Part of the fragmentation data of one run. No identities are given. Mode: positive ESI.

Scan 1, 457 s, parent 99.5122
M/Z,Relative
76.9321,5.4
78.9984,24.2
81.9229,12.5
84.9970,7.8
88.0064,21.2
89.0039,8.0
97.0091,100.0
98.0072,30.4

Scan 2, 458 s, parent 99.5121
M/Z,Relative
78.9993,7.8
83.9979,24.7
88.0045,58.4
89.0035,33.5
92.9969,8.9
96.8733,4.0
97.0088,100.0
98.0099,13.4

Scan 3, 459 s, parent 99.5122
M/Z,Relative
78.9299,3.8
88.0045,69.4
88.0410,3.3
89.0022,13.1
97.0097,100.0
97.0999,9.4
98.0103,12.9

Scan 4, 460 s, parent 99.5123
M/Z,Relative
83.9971,14.1
88.0046,50.8
88.1165,9.9
89.0049,9.4
93.0012,9.9
97.0091,100.0
98.0062,19.1

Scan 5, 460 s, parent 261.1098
M/Z,Relative
109.1012,13.2
110.9229,5.5
118.9712,3.6
127.9751,6.0
168.9921,5.2
174.8635,17.9
189.0037,6.6
204.0059,9.9
261.1122,100.0

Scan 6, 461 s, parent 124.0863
M/Z,Relative
83.0574,5.6
98.9597,8.6
102.9623,9.9
115.9651,17.8
124.0883,100.0

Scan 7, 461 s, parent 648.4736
M/Z,Relative
87.0443,26.2
99.0818,14.1
108.0856,100.0
117.0919,41.2
118.0938,17.7
137.1061,36.1
166.1267,14.4
175.1309,35.1
337.1063,57.0
338.1007,14.3

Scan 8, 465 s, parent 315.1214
M/Z,Relative
75.0310,3.7
77.0374,3.6
101.0551,4.6
105.0324,26.1
113.0524,4.0
126.9685,4.0
149.0583,100.0
149.1895,4.5
150.0644,10.5
270.1982,4.8

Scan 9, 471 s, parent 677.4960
M/Z,Relative
87.0432,84.3
97.0652,44.2
99.0815,64.5
117.0900,86.4
137.1058,35.1
166.1285,37.2
233.1789,34.7
337.1064,62.0
365.1367,100.0
367.2549,31.4

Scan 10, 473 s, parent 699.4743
M/Z,Relative
118.0873,5.6
175.1274,5.9
181.0851,7.1
209.9685,5.8
233.1149,5.1
338.1290,6.5
505.3150,7.5
677.4569,5.2
697.4246,36.7
699.4741,100.0

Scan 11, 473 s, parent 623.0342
M/Z,Relative
208.9696,28.2
212.9147,43.1
229.9243,59.4
247.9283,31.7
248.9147,36.4
267.9436,55.2
540.0146,31.9
558.0208,34.2
620.4068,29.5
623.0314,100.0

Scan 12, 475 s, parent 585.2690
M/Z,Relative
211.1243,7.7
227.1165,8.5
270.1085,6.6
271.1463,10.6
284.1212,7.8
286.1317,16.1
299.1393,100.0
300.1428,14.0
301.1538,6.6
585.2656,6.8

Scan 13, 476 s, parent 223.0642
M/Z,Relative
108.9654,17.3
139.9883,19.1
159.9424,24.1
161.9740,23.5
163.1472,26.5
191.0036,38.3
200.9703,43.8
207.0316,100.0
209.0132,75.9
223.0650,80.2

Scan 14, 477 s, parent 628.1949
M/Z,Relative
190.9995,38.5
207.0293,26.3
223.0633,35.6
224.0668,19.7
225.0413,100.0
248.9877,20.1
285.0081,33.2
355.0703,27.8
371.1017,20.8
372.1012,25.2

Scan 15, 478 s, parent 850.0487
M/Z,Relative
225.9294,4.5
227.9234,6.1
245.9395,4.6
299.9278,4.6
543.9575,3.6
675.9865,10.6
768.4963,4.9
808.0035,100.0
809.0044,16.2
810.0059,4.4

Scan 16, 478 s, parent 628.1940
M/Z,Relative
149.0430,56.1
225.0437,82.4
266.9989,75.1
281.0523,43.9
285.0102,49.3
297.0785,35.1
299.0629,74.7
355.0688,61.0
371.1035,100.0
429.0974,39.0

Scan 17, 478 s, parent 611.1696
M/Z,Relative
207.0298,26.3
223.0616,55.9
283.0385,24.4
355.0705,81.1
356.0791,46.9
357.0686,38.1
359.0273,33.7
371.1041,54.5
372.0999,24.9
609.3651,100.0

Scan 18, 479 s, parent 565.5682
M/Z,Relative
281.2946,30.2
282.2780,100.0
283.2853,14.3
299.3110,50.2
309.3309,20.3
310.3077,95.1
311.3139,15.2
312.3157,12.3
327.3340,39.2
565.5618,50.5

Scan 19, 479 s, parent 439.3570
M/Z,Relative
95.0850,11.4
121.1089,9.4
123.1180,7.2
125.0948,7.3
147.1163,10.5
149.0948,8.1
175.1476,8.2
189.1609,6.9
209.1564,6.4
439.3601,100.0

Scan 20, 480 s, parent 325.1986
M/Z,Relative
126.9718,18.0
164.9185,10.9
165.0451,12.1
175.8692,14.1
192.8750,19.6
220.8704,11.2
243.8831,28.0
261.8956,31.7
262.8951,26.4
325.1981,100.0

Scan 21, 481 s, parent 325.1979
M/Z,Relative
143.0040,12.5
169.1020,13.3
210.8807,12.2
230.8708,12.2
243.8830,39.5
261.8958,68.7
269.1338,16.4
279.9073,40.6
323.1431,18.3
325.2014,100.0

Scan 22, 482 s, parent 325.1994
M/Z,Relative
215.8959,14.8
230.8869,16.3
233.9023,9.7
244.8962,12.0
261.8952,18.8
262.8983,9.7
263.8881,18.4
269.1326,16.5
279.9025,21.2
325.1997,100.0

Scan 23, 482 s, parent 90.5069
M/Z,Relative
78.9984,81.3
84.9464,33.0
88.0024,85.7
89.0013,100.0

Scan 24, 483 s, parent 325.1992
M/Z,Relative
97.0629,10.7
115.9656,11.7
197.0747,13.5
209.1912,9.2
211.8838,10.5
243.8839,18.6
245.8854,20.9
261.8937,51.0
280.8939,11.7
325.1999,100.0

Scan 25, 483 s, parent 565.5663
M/Z,Relative
281.2942,41.5
282.2795,96.6
283.2767,10.5
299.3065,46.6
309.3257,32.3
310.3105,100.0
311.3127,29.9
327.3383,53.0
337.1105,12.1
565.5732,63.6

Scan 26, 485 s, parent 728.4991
M/Z,Relative
117.0864,3.9
186.1194,4.4
215.1481,4.8
233.1795,3.9
447.2976,4.8
621.4174,5.5
724.9680,4.7
725.4532,4.4
725.4949,4.0
728.4968,100.0

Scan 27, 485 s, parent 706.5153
M/Z,Relative
87.0441,40.8
101.0966,19.5
108.0847,100.0
115.0735,29.4
117.0917,94.6
137.1061,42.4
175.1343,27.3
233.1776,20.1
365.1363,22.9
702.9632,21.6

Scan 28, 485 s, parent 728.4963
M/Z,Relative
79.0632,6.2
89.0586,2.7
108.0865,4.5
115.0766,4.9
157.1242,3.3
175.1335,3.0
447.2942,3.4
505.3354,3.1
563.3736,4.3
728.4976,100.0

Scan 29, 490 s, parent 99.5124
M/Z,Relative
78.9953,5.3
79.9962,9.1
84.0429,7.1
88.0051,15.0
89.0028,5.1
92.9481,6.5
92.9983,6.5
97.0089,100.0
98.0063,7.7

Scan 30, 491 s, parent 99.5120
M/Z,Relative
88.0039,81.5
89.0028,29.7
96.9830,10.4
97.0092,100.0
98.0089,19.8

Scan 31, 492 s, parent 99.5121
M/Z,Relative
76.0160,3.8
78.9995,7.3
79.9952,3.8
88.0033,75.2
89.0020,21.2
97.0095,100.0
98.0077,15.4

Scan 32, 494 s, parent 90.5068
M/Z,Relative
79.1148,8.5
85.9529,12.3
85.9923,22.3
88.0047,100.0
89.0021,16.1

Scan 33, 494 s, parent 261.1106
M/Z,Relative
119.9552,13.1
170.0228,16.1
175.9570,13.1
192.8707,15.4
220.8681,18.5
234.8918,13.5
235.9019,13.8
242.0464,14.2
243.7259,17.3
261.1124,100.0

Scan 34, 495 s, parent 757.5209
M/Z,Relative
87.0431,4.9
107.0868,4.5
184.0738,16.1
186.1255,7.7
228.1883,4.4
265.0537,4.5
447.2817,4.4
737.5216,6.6
754.6926,4.3
757.5170,100.0

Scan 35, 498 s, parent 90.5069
M/Z,Relative
83.9964,71.4
88.0056,100.0
89.0052,25.0

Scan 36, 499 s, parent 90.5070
M/Z,Relative
78.9913,70.9
83.9368,43.6
84.9237,81.8
88.0044,100.0
89.0007,60.0

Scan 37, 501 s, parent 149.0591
M/Z,Relative
100.9502,7.3
105.0327,28.5
109.0755,17.9
116.9731,65.3
136.0863,12.4
149.0595,100.0

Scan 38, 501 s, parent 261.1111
M/Z,Relative
116.9691,14.6
126.9663,13.3
144.0764,16.2
154.0156,15.8
215.8870,13.7
231.9074,12.9
233.8884,12.9
243.2038,15.4
251.9064,21.3
261.1131,100.0

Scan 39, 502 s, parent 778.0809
M/Z,Relative
87.0436,8.1
117.0928,10.8
225.9373,8.0
298.9180,7.6
317.9348,8.2
389.2481,8.1
449.9552,8.1
693.9969,100.0
694.9791,18.1
736.0406,19.4

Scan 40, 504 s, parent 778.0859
M/Z,Relative
151.0059,10.0
223.0589,9.7
243.9389,13.2
429.9624,12.2
435.7328,12.5
564.3765,11.0
693.9886,100.0
694.9893,19.7
736.0327,24.0
737.4966,10.2

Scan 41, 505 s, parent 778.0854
M/Z,Relative
117.0890,16.9
175.1358,14.1
186.1241,13.1
244.1669,12.7
371.2357,9.5
467.3179,7.4
693.9923,100.0
694.9938,11.6
736.0538,13.7
738.5045,13.2

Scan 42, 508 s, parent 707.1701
M/Z,Relative
195.0048,9.7
223.0707,12.2
223.9322,14.8
262.1207,9.7
268.1895,8.7
365.1405,25.6
371.0873,9.0
373.1047,14.3
382.7644,10.9
707.1695,100.0

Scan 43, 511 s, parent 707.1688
M/Z,Relative
167.0585,14.5
227.0387,11.9
267.9966,16.7
285.0093,12.7
300.0606,16.5
355.0678,11.5
365.1311,26.6
375.0900,14.7
622.0264,15.3
707.1649,100.0

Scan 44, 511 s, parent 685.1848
M/Z,Relative
223.0646,73.2
225.0389,47.4
239.0915,38.3
269.9833,36.8
299.0638,92.8
301.0663,36.8
355.0681,100.0
357.0638,35.4
361.0261,46.9
372.1061,50.2

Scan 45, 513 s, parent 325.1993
M/Z,Relative
116.9701,31.2
202.8690,23.8
220.8686,41.8
228.8958,50.8
245.8767,35.9
259.8968,20.7
261.8957,100.0
262.8915,27.3
263.8914,24.2
325.2022,98.8

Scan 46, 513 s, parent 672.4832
M/Z,Relative
81.0309,68.4
87.0446,45.4
108.0840,29.9
115.0768,23.4
117.0915,100.0
137.1084,46.7
166.1320,40.3
175.1353,29.9
186.1253,28.6
389.2498,28.8

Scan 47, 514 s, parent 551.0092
M/Z,Relative
95.0114,27.1
97.0663,28.5
117.9629,32.9
229.9227,25.1
341.7083,27.1
424.9841,34.3
453.9806,30.9
471.9827,31.4
480.9919,44.0
527.9919,100.0

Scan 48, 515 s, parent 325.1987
M/Z,Relative
176.8561,17.2
230.8692,18.9
230.8924,15.0
238.8773,28.2
243.8749,15.9
245.8864,15.4
261.8954,59.6
279.9051,38.7
281.9006,25.5
325.2019,100.0

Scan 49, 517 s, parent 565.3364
M/Z,Relative
249.0508,11.6
264.2656,14.7
281.2950,21.1
282.2785,59.1
283.2813,44.2
309.3260,16.1
310.3161,48.7
327.3400,30.9
394.9965,11.4
565.3395,100.0

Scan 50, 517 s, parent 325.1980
M/Z,Relative
192.8693,14.9
210.8821,14.4
215.8903,14.2
235.8990,13.9
243.8787,34.0
253.9111,18.8
261.8928,80.7
263.8968,14.4
279.9057,17.4
325.1991,100.0

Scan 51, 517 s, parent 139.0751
M/Z,Relative
91.0552,6.3
95.0458,9.8
97.0662,40.6
97.9511,8.0
98.0582,6.3
116.9716,15.5
122.0236,6.7
125.9580,6.1
134.9812,7.6
139.0771,100.0

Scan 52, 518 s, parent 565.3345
M/Z,Relative
123.0793,9.8
145.0239,8.0
282.2809,75.1
283.2881,18.9
299.3050,7.3
310.3189,18.0
311.3116,9.3
327.3364,7.9
563.3954,7.6
565.3314,100.0

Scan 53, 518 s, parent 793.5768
M/Z,Relative
87.0428,32.8
99.0803,75.1
101.0978,34.1
108.0864,100.0
115.0769,32.6
116.0789,25.6
117.0915,79.1
137.1106,31.5
175.1318,41.6
233.1733,25.1

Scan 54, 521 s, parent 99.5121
M/Z,Relative
78.9965,12.5
88.0047,100.0
89.0045,38.4
97.0097,83.3
97.0336,14.8
98.0068,18.2

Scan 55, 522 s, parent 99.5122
M/Z,Relative
76.9334,2.6
78.9984,17.6
87.9744,4.4
88.0040,70.2
89.0011,9.6
97.0090,100.0
97.1348,3.8
98.0074,27.5

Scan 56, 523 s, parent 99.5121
M/Z,Relative
78.9986,12.8
88.0055,84.0
89.0022,16.0
97.0104,100.0
98.0066,27.6

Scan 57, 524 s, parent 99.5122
M/Z,Relative
78.9992,18.4
83.9964,8.9
88.0049,27.1
89.0004,15.2
93.0033,3.3
96.8661,2.7
97.0095,100.0
98.0056,25.1

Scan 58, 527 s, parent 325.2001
M/Z,Relative
115.9623,30.0
215.8877,22.3
228.8963,18.0
230.8624,23.7
256.8927,18.6
261.8969,100.0
263.8950,48.6
279.9101,20.6
281.8988,33.4
325.1956,68.8

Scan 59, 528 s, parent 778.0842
M/Z,Relative
225.9308,8.4
409.9433,8.4
429.9501,12.4
449.9580,8.3
541.9609,8.4
561.9760,10.6
563.3824,11.7
693.9897,100.0
694.9905,14.8
736.0388,32.4

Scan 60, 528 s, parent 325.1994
M/Z,Relative
123.0445,14.5
210.8810,16.1
217.8898,11.7
230.8716,14.0
233.9013,22.9
253.9047,12.2
261.8964,37.8
279.9128,18.3
281.9064,12.2
325.1999,100.0

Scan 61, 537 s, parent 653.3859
M/Z,Relative
227.0910,11.6
252.2652,9.9
264.2686,92.5
265.2714,15.7
282.2816,14.9
337.1060,70.5
632.6456,26.5
633.6395,15.6
651.4527,9.6
653.3857,100.0

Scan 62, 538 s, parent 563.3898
M/Z,Relative
81.0303,100.0
117.0923,35.6
175.1332,68.8
186.1246,44.5
310.3119,81.8
342.2277,40.1
389.2521,37.6
467.3162,36.0
545.3781,43.3
563.3837,40.1

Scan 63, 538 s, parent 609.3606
M/Z,Relative
103.0593,6.9
153.0664,6.9
168.0596,8.5
184.1047,8.4
192.9044,6.9
218.9880,8.4
223.0929,6.7
293.1774,6.9
496.3353,6.7
609.3622,100.0

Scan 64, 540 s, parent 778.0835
M/Z,Relative
167.0546,9.6
225.0478,10.0
285.0075,17.0
299.0627,22.7
300.0668,9.0
355.0721,25.8
371.1029,19.3
693.9923,100.0
694.9935,13.6
736.0386,24.3

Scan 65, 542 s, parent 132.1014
M/Z,Relative
85.9805,14.5
86.0948,100.0
91.0582,9.7
115.9640,38.7
117.9929,14.5
119.0210,10.6
121.9654,9.0
124.9652,8.7
132.1010,38.1

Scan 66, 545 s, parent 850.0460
M/Z,Relative
99.0805,11.5
108.0860,18.2
117.0902,27.7
137.1066,14.8
166.1275,10.7
175.1328,25.8
233.1729,10.9
808.0031,100.0
809.0078,17.2
850.0498,10.4

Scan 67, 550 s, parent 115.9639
M/Z,Relative
92.9486,33.3
115.9650,100.0

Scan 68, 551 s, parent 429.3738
M/Z,Relative
83.0843,17.9
163.1159,21.5
165.0900,100.0
166.0936,23.7
167.0692,14.5
175.1122,31.1
191.0999,14.3
203.1441,19.2
427.3006,23.4
429.3759,70.8

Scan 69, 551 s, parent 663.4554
M/Z,Relative
327.0794,54.1
383.1418,52.5
439.2025,86.8
440.2070,29.2
495.2673,56.8
551.3246,41.0
552.3307,31.7
607.3939,100.0
608.3977,52.1
663.4588,72.5

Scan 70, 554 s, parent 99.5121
M/Z,Relative
78.9999,13.5
88.0051,19.6
89.0002,11.3
97.0099,100.0

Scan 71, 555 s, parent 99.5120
M/Z,Relative
79.0015,22.4
88.0038,100.0
89.0037,23.1
93.9984,9.5
96.0105,11.7
96.9683,11.7
97.0095,85.9
98.0076,44.5

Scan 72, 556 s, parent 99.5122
M/Z,Relative
79.9969,33.2
83.0723,14.5
88.0032,69.7
89.0008,14.1
97.0083,100.0

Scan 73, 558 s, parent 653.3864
M/Z,Relative
117.0688,9.8
264.2693,33.9
266.2829,6.8
308.2600,10.6
309.1680,5.3
337.1057,72.7
338.1102,31.2
413.2949,6.2
632.6470,6.9
653.3885,100.0

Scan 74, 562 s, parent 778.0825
M/Z,Relative
117.0904,10.9
175.1339,6.9
180.9769,5.8
243.9393,7.4
246.9256,6.7
317.9442,16.2
561.9646,12.2
693.9918,100.0
694.9926,12.5
736.0372,23.8

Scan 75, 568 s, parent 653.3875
M/Z,Relative
95.0870,7.7
264.2675,10.5
280.1948,4.3
337.1059,56.5
338.1104,13.5
632.6387,5.0
633.6313,6.1
633.6545,6.4
651.6649,6.2
653.3877,100.0

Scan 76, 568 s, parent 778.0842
M/Z,Relative
108.0867,12.1
117.0905,24.9
215.9700,11.1
225.9319,7.2
297.9346,8.0
355.0752,7.0
449.9627,10.8
561.9741,14.0
693.9941,100.0
694.9893,13.5

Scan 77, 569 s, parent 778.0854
M/Z,Relative
115.0752,5.7
243.9392,9.2
317.9407,11.8
449.9603,8.1
561.9781,10.8
693.9127,6.6
693.9922,100.0
694.9991,8.1
736.0400,27.0
737.0370,6.0

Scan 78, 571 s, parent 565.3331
M/Z,Relative
121.0996,6.6
177.1626,6.2
251.1324,6.7
265.2574,11.0
281.2915,4.4
282.2723,5.2
283.2670,5.3
309.3205,5.2
310.3114,12.3
565.3386,100.0

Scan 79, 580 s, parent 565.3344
M/Z,Relative
192.9958,5.7
243.0799,5.6
282.2803,25.7
299.3091,6.1
309.3269,5.9
310.3096,34.1
311.3169,6.5
325.3246,7.0
327.3459,9.1
565.3362,100.0

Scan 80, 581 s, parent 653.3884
M/Z,Relative
139.0401,5.8
184.0718,5.9
227.0900,5.8
265.2778,8.1
266.2792,6.4
337.1032,49.4
632.6421,5.6
633.6367,5.8
650.6375,8.2
653.3906,100.0

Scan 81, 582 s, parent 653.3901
M/Z,Relative
186.0830,4.1
254.2819,6.3
265.2720,6.1
337.1055,67.1
338.1080,5.9
403.1914,5.7
632.6312,9.2
633.6371,6.2
650.4338,4.4
653.3905,100.0

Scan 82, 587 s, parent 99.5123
M/Z,Relative
77.9987,24.4
78.9980,14.9
88.0041,21.5
96.9849,12.8
97.0098,100.0
98.0066,14.9

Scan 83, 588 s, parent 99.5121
M/Z,Relative
79.9945,6.9
88.0052,28.4
89.0039,19.6
91.9866,3.8
97.0090,100.0
98.0023,9.7

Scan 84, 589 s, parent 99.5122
M/Z,Relative
78.9993,44.9
79.9957,26.7
82.0657,11.6
88.0031,100.0
88.0659,3.8
88.1050,7.2
97.0093,90.1
98.0060,50.7

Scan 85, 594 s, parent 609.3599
M/Z,Relative
85.0678,3.8
109.1005,4.0
158.1271,3.8
172.0863,3.6
193.0856,3.4
264.2654,7.8
269.1432,3.7
271.1155,6.3
478.2639,3.9
609.3608,100.0

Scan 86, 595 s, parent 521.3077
M/Z,Relative
96.0838,4.2
126.0380,4.4
225.0408,6.4
237.2428,4.5
264.2690,49.9
265.2751,10.5
271.1360,4.9
282.2763,5.4
502.4993,4.1
521.3110,100.0

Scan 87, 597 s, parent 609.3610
M/Z,Relative
127.0650,5.9
155.0686,4.4
165.0506,5.4
175.1277,4.6
179.0698,4.3
191.0014,4.4
264.2746,7.6
359.1596,5.9
563.3535,7.3
609.3633,100.0

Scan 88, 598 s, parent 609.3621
M/Z,Relative
123.0421,4.1
190.9025,3.6
250.2554,3.9
256.1139,3.8
295.1577,4.5
340.3539,4.5
371.1423,4.8
551.2949,3.7
606.6456,4.4
609.3619,100.0

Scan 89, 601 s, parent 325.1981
M/Z,Relative
80.0216,11.0
107.0083,11.3
181.1275,12.8
243.8826,26.7
251.9201,14.1
261.8938,40.8
263.8954,13.8
269.1381,11.8
279.9148,17.2
325.1991,100.0

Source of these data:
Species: Homo sapiens
Mass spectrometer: maXis
Recent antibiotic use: <1 month
Extract: ethanol extraction
Material: stool
Title: CMI - UVA Fecal Metabolomics 10.11.2018
